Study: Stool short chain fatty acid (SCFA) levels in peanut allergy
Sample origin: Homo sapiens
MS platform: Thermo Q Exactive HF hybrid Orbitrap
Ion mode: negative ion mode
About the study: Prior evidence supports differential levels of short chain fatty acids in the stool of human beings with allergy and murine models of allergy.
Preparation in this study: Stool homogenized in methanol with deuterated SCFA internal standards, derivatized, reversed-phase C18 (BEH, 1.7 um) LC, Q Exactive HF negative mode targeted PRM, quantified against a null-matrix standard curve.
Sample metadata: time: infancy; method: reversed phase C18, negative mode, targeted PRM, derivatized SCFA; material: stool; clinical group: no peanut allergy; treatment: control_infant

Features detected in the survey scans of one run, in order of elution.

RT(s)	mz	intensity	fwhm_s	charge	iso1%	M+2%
404	481.8775	5.5e3	11	-	-	-
404	190.8814	5.3e3	8	-	-	-
405	234.7616	7.9e3	24	-	-	-
405	363.8893	5.2e3	11	-	-	-
405	250.8878	4.8e3	9	-	-	-
405	154.0138	8.0e3	6	-	-	-
405	235.9910	1.2e4	3	-	-	-
405	181.0161	9.4e3	3	-	-	-
405	226.8997	4.9e3	2	-	-	-
405	185.0427	4.8e3	2	-	-	-
406	180.8129	7.8e3	7	-	-	-
406	277.0674	6.9e3	19	-	-	-
406	325.9069	6.4e3	10	-	-	-
406	418.8466	5.3e3	7	-	-	-
406	386.2319	2.2e4	3	-	-	-
406	489.8719	6.0e3	25	-	-	-
406	438.8745	4.9e3	9	-	-	-
406	432.2372	2.6e4	3	1	29	-
406	292.1308	1.1e4	3	-	-	-
406	297.8277	5.2e3	6	-	-	-
407	422.2085	1.2e4	3	-	-	-
407	182.8996	5.8e3	10	-	-	-
407	319.1053	6.5e3	2	-	-	-
407	226.9004	5.5e3	3	-	-	-
407	308.9362	6.2e3	4	-	-	-
407	215.0097	2.3e4	2	-	-	-
408	171.0194	7.9e3	5	-	-	-
408	239.0150	5.1e3	4	-	-	-
408	168.9233	2.6e4	64	-	-	-
408	181.0164	1.0e4	3	-	-	-
408	170.8327	6.0e3	14	-	-	-
408	159.8932	5.8e3	5	-	-	-
408	171.9860	5.5e3	10	-	-	-
408	385.9397	5.2e3	10	-	-	-
408	213.9036	5.0e3	3	-	-	-
408	415.8673	7.7e3	7	-	-	-
408	282.1292	6.2e3	5	-	-	-
408	225.9157	5.9e3	11	-	-	-
408	254.9267	5.5e3	3	-	-	-
408	411.8555	5.1e3	5	-	-	-
409	178.9038	5.5e3	2	-	-	-
409	227.9243	6.8e3	61	-	-	-
409	183.9270	6.0e3	3	-	-	-
409	193.0503	5.7e3	32	-	-	-
409	323.9387	5.3e3	3	-	-	-
410	165.0299	1.1e4	4	-	-	-
410	228.9636	5.5e3	9	-	-	-
410	255.8224	5.8e3	7	-	-	-
410	264.8726	5.7e3	3	-	-	-
410	174.9149	2.0e4	3	-	-	-
410	487.1705	8.7e3	2	-	-	-
410	243.1239	5.6e3	4	-	-	-
411	250.8843	1.0e4	4	-	-	-
411	489.8302	7.3e3	3	-	-	-
411	345.8648	5.3e3	5	-	-	-
411	183.9127	6.1e3	12	-	-	-
411	228.9941	5.9e3	26	-	-	-
411	391.8887	4.9e3	9	-	-	-
411	174.9967	2.3e4	9	-	-	-
411	235.9908	1.5e4	7	-	-	-
411	276.9225	7.0e3	21	-	-	-
411	325.9069	4.9e3	1	-	-	-
411	190.9752	5.7e3	5	-	-	-
412	279.9551	1.5e4	21	-	-	-
412	488.8951	6.7e3	2	-	-	-
412	193.9263	6.3e3	3	-	-	-
412	290.9714	5.9e3	2	-	-	-
412	249.1494	2.0e4	4	-	-	-
412	216.9663	1.5e4	1	-	-	-
412	395.9092	1.4e4	5	-	-	-
412	286.9126	1.1e4	2	-	-	-
413	174.9141	2.3e4	5	-	-	-
413	317.0252	2.6e4	4	-	-	-
413	349.0797	2.2e4	4	-	-	-
413	354.0328	1.8e4	3	-	-	-
413	188.1006	1.7e4	3	-	-	-
413	269.9064	1.1e4	3	-	-	-
414	166.9262	2.6e4	4	-	-	-
414	160.9754	1.8e4	65	-	-	-
414	413.8899	1.6e4	8	-	-	-
414	250.9650	1.7e4	4	-	-	-
414	326.0912	1.7e4	5	-	-	-
414	187.9414	1.5e4	135	-	-	-
414	424.0196	2.7e4	4	-	-	-
414	313.0011	2.6e4	4	-	-	-
414	359.1038	2.5e4	3	-	-	-
414	482.1283	2.5e4	4	-	-	-
414	487.9855	2.0e4	3	-	-	-
414	169.0914	1.7e4	4	-	-	-
414	292.9872	1.4e4	11	-	-	-
414	345.1833	1.2e4	3	-	-	-
415	415.9860	2.1e4	5	-	-	-
415	230.8870	2.0e4	24	-	-	-
415	317.9518	2.0e4	7	-	-	-
415	194.9884	1.7e4	5	-	-	-
415	180.9294	1.5e4	6	-	-	-
415	425.0087	1.2e4	4	-	-	-
415	211.0918	2.7e4	4	-	-	-
415	252.0751	2.2e4	2	-	-	-
415	250.1451	2.2e4	70	-	-	-
415	235.8620	2.0e4	12	-	-	-
415	307.0868	1.8e4	4	-	-	-
415	296.0893	1.3e4	4	-	-	-
416	252.9968	2.0e4	3	-	-	-
416	164.9987	1.7e4	4	-	-	-
416	277.0971	1.7e4	6	-	-	-
416	356.0319	1.6e4	5	-	-	-
416	336.8594	1.5e4	4	-	-	-
416	349.0016	1.4e4	3	-	-	-
416	460.1590	2.7e4	2	-	-	-
416	174.9966	2.6e4	10	-	-	-
416	337.8896	1.9e4	3	-	-	-
416	462.8794	1.9e4	10	-	-	-
416	278.1043	1.9e4	3	-	-	-
416	165.0663	1.8e4	3	-	-	-
416	279.9550	1.5e4	3	-	-	-
417	286.9702	2.1e4	3	-	-	-
417	289.9975	1.1e4	3	-	-	-
417	298.1048	1.8e4	3	-	-	-
417	453.1305	1.7e4	3	-	-	-
417	222.9616	1.5e4	2	-	-	-
417	287.9060	1.1e4	28	-	-	-
417	180.8120	8.2e3	13	-	-	-
417	488.8296	2.1e4	3	-	-	-
417	417.1537	1.8e4	3	-	-	-
417	282.9500	1.4e4	17	-	-	-
417	388.8919	1.3e4	11	-	-	-
417	328.8949	9.2e3	3	-	-	-
417	199.9394	9.0e3	6	-	-	-
417	164.0459	1.4e4	66	-	-	-
417	443.8317	1.3e4	44	-	-	-
417	405.8770	1.2e4	28	-	-	-
417	211.0802	8.1e3	2	-	-	-
417	255.9221	6.7e3	8	-	-	-
418	307.9980	1.6e4	3	-	-	-
418	255.9511	1.6e4	65	-	-	-
418	172.9575	1.3e4	66	-	-	-
418	181.0160	1.2e4	3	-	-	-
418	235.8633	1.0e4	1	-	-	-
418	373.9057	9.8e3	4	-	-	-
418	244.9398	8.4e3	8	-	-	-
418	179.9807	8.3e3	23	-	-	-
418	188.1005	8.0e3	5	-	-	-
418	287.9994	1.5e4	3	-	-	-
418	192.9321	1.2e4	25	-	-	-
418	344.9639	8.8e3	2	-	-	-
418	414.8907	7.3e3	5	-	-	-
418	334.8811	6.9e3	32	-	-	-
418	166.9427	6.1e3	2	-	-	-
418	204.9664	1.5e4	25	-	-	-
418	199.8989	1.1e4	2	-	-	-
418	306.9616	1.0e4	4	-	-	-
418	151.0393	9.6e3	6	-	-	-
418	282.9540	9.1e3	63	-	-	-
418	234.9343	8.5e3	13	-	-	-
418	326.8549	7.8e3	8	-	-	-
418	190.8880	6.8e3	26	-	-	-
418	242.8762	6.5e3	14	-	-	-
418	163.0393	6.1e3	6	-	-	-
418	288.9013	5.7e3	2	-	-	-
419	332.9381	2.1e4	3	-	-	-
419	208.1278	2.1e4	2	-	-	-
419	304.9639	1.7e4	4	-	-	-
419	339.8850	1.3e4	11	-	-	-
419	334.9353	1.1e4	3	-	-	-
419	269.9065	9.9e3	57	-	-	-
419	197.0428	7.6e3	63	-	-	-
419	376.9044	5.1e3	6	-	-	-
419	237.9562	5.1e3	2	-	-	-
419	174.9981	9.9e3	2	-	-	-
419	185.0063	8.9e3	65	-	-	-
419	284.9547	6.6e3	17	-	-	-
419	391.8887	6.2e3	5	-	-	-
419	392.7813	6.1e3	2	-	-	-
419	254.9418	6.1e3	17	-	-	-
419	292.9094	1.4e4	65	-	-	-
419	350.9244	1.1e4	21	-	-	-
419	159.1019	9.9e3	6	-	-	-
419	283.9473	7.2e3	23	-	-	-
419	155.8734	6.3e3	7	-	-	-
419	316.9066	6.0e3	2	-	-	-
419	225.9156	5.3e3	8	-	-	-
420	325.8627	6.9e3	39	-	-	-
420	411.8554	5.8e3	3	-	-	-
420	235.9626	5.5e3	2	-	-	-
420	237.9077	5.2e3	12	-	-	-
420	180.9121	5.0e3	3	-	-	-
420	298.8748	6.5e3	2	-	-	-
420	227.9668	6.0e3	14	-	-	-
420	156.9869	1.0e4	66	-	-	-
420	268.0944	8.3e3	2	-	-	-
420	168.9055	7.4e3	6	-	-	-
420	297.8276	5.8e3	11	-	-	-
420	207.9186	2.3e4	67	-	-	-
420	199.8992	1.1e4	2	-	-	-
420	151.0117	9.8e3	62	-	-	-
420	155.0706	7.1e3	4	-	-	-
420	489.8718	5.6e3	5	-	-	-
421	213.0555	1.3e4	3	-	-	-
421	174.9159	8.3e3	2	-	-	-
421	339.9116	7.5e3	4	-	-	-
421	187.8732	7.4e3	62	-	-	-
421	226.9005	5.4e3	5	-	-	-
421	189.8703	5.4e3	2	-	-	-
421	291.8655	4.9e3	5	-	-	-
421	188.9072	7.3e3	54	-	-	-
421	183.9127	5.4e3	5	-	-	-
421	410.8132	5.3e3	6	-	-	-
422	215.0096	2.0e4	1	-	-	-
422	199.8986	1.3e4	2	-	-	-
422	257.8194	7.8e3	7	-	-	-
422	325.9069	6.2e3	24	-	-	-
422	300.9324	5.9e3	7	-	-	-
422	354.8964	5.9e3	3	-	-	-
422	282.8801	5.7e3	3	-	-	-
422	180.8130	5.2e3	4	-	-	-
422	219.8624	5.0e3	3	-	-	-
422	284.9324	5.5e3	3	-	-	-
423	322.8872	1.3e4	64	-	-	-
423	367.1629	8.8e3	2	-	-	-
423	335.1004	6.0e3	2	-	-	-
423	392.8471	7.8e3	49	-	-	-
423	339.9109	7.2e3	5	-	-	-
423	327.9074	6.7e3	3	-	-	-
423	260.9203	5.8e3	5	-	-	-
423	201.8948	5.3e3	2	-	-	-
423	254.9267	4.8e3	6	-	-	-
424	385.9397	6.2e3	15	-	-	-
424	189.8577	5.6e3	17	-	-	-
424	187.8884	4.9e3	2	-	-	-
424	166.9427	5.1e3	3	-	-	-
424	158.0145	5.0e3	5	-	-	-
424	351.9013	8.3e3	18	-	-	-
424	199.0021	5.4e3	18	-	-	-
424	362.9415	5.2e3	3	-	-	-
424	437.8148	5.2e3	3	-	-	-
424	170.8327	5.0e3	22	-	-	-
424	309.8705	1.2e4	22	-	-	-
424	324.8827	7.3e3	20	-	-	-
424	237.9562	5.8e3	8	-	-	-
424	266.9104	5.3e3	8	-	-	-
424	213.1596	5.0e3	3	-	-	-
424	377.8444	5.0e3	2	-	-	-
424	411.8554	4.8e3	2	-	-	-
425	174.9966	2.2e4	3	-	-	-
425	235.9904	1.6e4	3	-	-	-
425	430.0876	1.4e4	3	-	-	-
425	181.0159	1.1e4	3	-	-	-
425	265.9110	6.1e3	9	-	-	-
425	267.8872	6.0e3	4	-	-	-
425	354.0683	5.4e3	3	-	-	-
425	363.8894	5.2e3	3	-	-	-
425	199.0972	5.2e3	2	-	-	-
425	300.9746	5.1e3	8	-	-	-
425	235.9625	5.0e3	7	-	-	-
425	384.0821	2.8e4	3	1	23	-
425	199.8991	1.3e4	4	-	-	-
425	232.9981	7.9e3	12	-	-	-
425	415.8673	7.9e3	61	-	-	-
425	183.9127	6.3e3	1	-	-	-
425	168.9197	6.1e3	3	-	-	-
425	190.9747	5.9e3	2	-	-	-
425	250.8877	5.6e3	13	-	-	-
425	379.0902	1.6e4	3	-	-	-
425	218.9998	7.1e3	60	-	-	-
425	162.9818	5.2e3	16	-	-	-
425	226.8997	5.1e3	4	-	-	-
425	352.0712	2.0e4	3	-	-	-
426	181.9264	9.1e3	4	-	-	-
426	241.0390	7.4e3	1	-	-	-
426	423.8437	5.5e3	4	-	-	-
426	345.8647	5.0e3	5	-	-	-
426	287.0449	1.1e4	3	-	-	-
426	339.9121	6.5e3	6	-	-	-
426	320.8647	5.0e3	7	-	-	-
427	420.8604	6.2e3	10	-	-	-
427	308.8989	5.5e3	3	-	-	-
427	247.9239	2.5e4	67	-	-	-
427	355.8558	7.1e3	9	-	-	-
427	377.8581	4.9e3	9	-	-	-
427	316.8970	5.6e3	6	-	-	-
427	180.9121	5.4e3	8	-	-	-
427	290.9496	5.3e3	21	-	-	-
427	316.9065	4.8e3	7	-	-	-
427	226.9005	4.8e3	3	-	-	-
427	199.8992	9.9e3	12	-	-	-
427	421.8431	6.3e3	7	-	-	-
427	323.9387	5.5e3	14	-	-	-
427	155.8734	5.5e3	5	-	-	-
427	160.8920	5.4e3	7	-	-	-
428	215.0097	2.1e4	2	-	-	-
428	171.0194	5.8e3	12	-	-	-
428	260.9204	5.7e3	3	-	-	-
428	220.9128	5.6e3	6	-	-	-
428	167.0707	5.4e3	25	-	-	-
428	189.0529	6.8e3	62	-	-	-
428	199.0972	6.4e3	4	-	-	-
428	438.8747	6.4e3	17	-	-	-
428	492.8064	5.0e3	4	-	-	-
428	174.9967	2.3e4	3	-	-	-
428	235.9908	1.6e4	3	-	-	-
428	181.0160	1.1e4	3	-	-	-
428	207.9847	6.4e3	4	-	-	-
428	165.0187	5.9e3	6	-	-	-
428	300.9324	5.5e3	10	-	-	-
428	256.9374	7.2e3	6	-	-	-
428	212.9841	6.2e3	10	-	-	-
428	255.9222	6.1e3	7	-	-	-
428	355.8937	5.4e3	6	-	-	-
429	344.0894	1.2e4	3	-	-	-
429	309.8801	7.8e3	62	-	-	-
429	391.8887	5.6e3	13	-	-	-
429	240.9030	5.5e3	4	-	-	-
429	278.9714	5.4e3	11	-	-	-
429	356.9415	5.1e3	10	-	-	-
430	235.8624	1.5e4	4	-	-	-
430	227.0926	1.3e4	30	-	-	-
430	197.9227	6.5e3	14	-	-	-
430	168.9054	5.2e3	3	-	-	-
430	174.9148	2.1e4	4	-	-	-
430	177.9517	5.5e3	23	-	-	-
430	190.8811	5.4e3	18	-	-	-
430	411.8819	5.3e3	2	-	-	-
430	219.8625	6.3e3	26	-	-	-
430	156.8945	5.4e3	15	-	-	-
430	153.9811	5.0e3	5	-	-	-
431	339.9111	7.2e3	2	-	-	-
431	241.8827	2.3e4	66	-	-	-
431	172.8674	1.6e4	63	-	-	-
431	354.8961	6.7e3	6	-	-	-
431	168.9054	6.3e3	3	-	-	-
431	165.9312	5.7e3	15	-	-	-
431	226.9696	6.0e3	30	-	-	-
431	194.9664	5.3e3	8	-	-	-
431	159.8932	5.2e3	11	-	-	-
431	301.0310	5.0e3	12	-	-	-
431	197.8895	7.0e3	57	-	-	-
432	180.0410	2.7e4	3	-	-	-
432	376.9044	5.1e3	11	-	-	-
432	210.9298	5.0e3	4	-	-	-
432	323.9098	5.0e3	6	-	-	-
432	265.8903	1.8e4	66	-	-	-
432	339.9115	7.5e3	2	-	-	-
432	174.9967	2.2e4	5	-	-	-
432	235.9905	1.6e4	5	-	-	-
432	181.0159	1.1e4	5	-	-	-
432	489.8304	9.3e3	7	-	-	-
432	163.0394	5.7e3	47	-	-	-
432	239.0149	5.7e3	27	-	-	-
432	237.9562	5.1e3	9	-	-	-
433	168.9055	7.2e3	8	-	-	-
433	252.9037	6.1e3	7	-	-	-
433	315.8643	5.9e3	17	-	-	-
433	222.8858	4.9e3	12	-	-	-
433	366.8879	7.4e3	27	-	-	-
433	183.9265	5.1e3	4	-	-	-
433	158.0145	5.4e3	7	-	-	-
433	168.9483	5.1e3	3	-	-	-
434	228.9793	5.0e3	2	-	-	-
434	316.9066	5.6e3	12	-	-	-
434	297.8276	5.2e3	5	-	-	-
434	363.8895	5.4e3	19	-	-	-
434	266.9103	5.1e3	11	-	-	-
434	174.9141	2.1e4	3	-	-	-
434	339.9114	8.0e3	4	-	-	-
434	392.7813	6.1e3	26	-	-	-
435	193.0502	7.3e3	11	-	-	-
435	300.9196	7.3e3	20	-	-	-
435	226.9005	6.5e3	10	-	-	-
436	421.8431	6.0e3	13	-	-	-
436	293.1260	1.1e4	2	-	-	-
436	301.0947	8.4e3	3	-	-	-
436	227.9243	7.1e3	61	-	-	-
436	348.8597	6.5e3	10	-	-	-
436	283.9297	5.1e3	7	-	-	-
436	215.0097	2.6e4	2	-	-	-
436	207.9842	7.0e3	7	-	-	-
436	255.8224	6.6e3	53	-	-	-
436	174.9966	2.3e4	4	-	-	-
436	235.9906	1.6e4	3	-	-	-
436	271.9023	8.3e3	41	-	-	-
436	354.8963	6.1e3	6	-	-	-
436	185.0427	5.7e3	3	-	-	-
436	327.9073	5.6e3	5	-	-	-
436	362.9415	5.5e3	5	-	-	-
436	235.9625	5.3e3	4	-	-	-
436	152.9247	5.0e3	18	-	-	-
436	159.8932	5.0e3	5	-	-	-
437	181.0159	1.1e4	3	-	-	-
437	352.9199	7.8e3	15	-	-	-
437	267.8872	6.8e3	51	-	-	-
437	345.8647	5.2e3	5	-	-	-
437	278.9714	5.1e3	2	-	-	-
437	416.8476	7.1e3	63	-	-	-
437	237.9077	6.5e3	6	-	-	-
437	210.8838	6.4e3	62	-	-	-
437	193.9263	5.7e3	37	-	-	-
437	182.0645	1.6e4	3	-	-	-
437	308.8989	5.5e3	12	-	-	-
437	200.9192	4.8e3	12	-	-	-
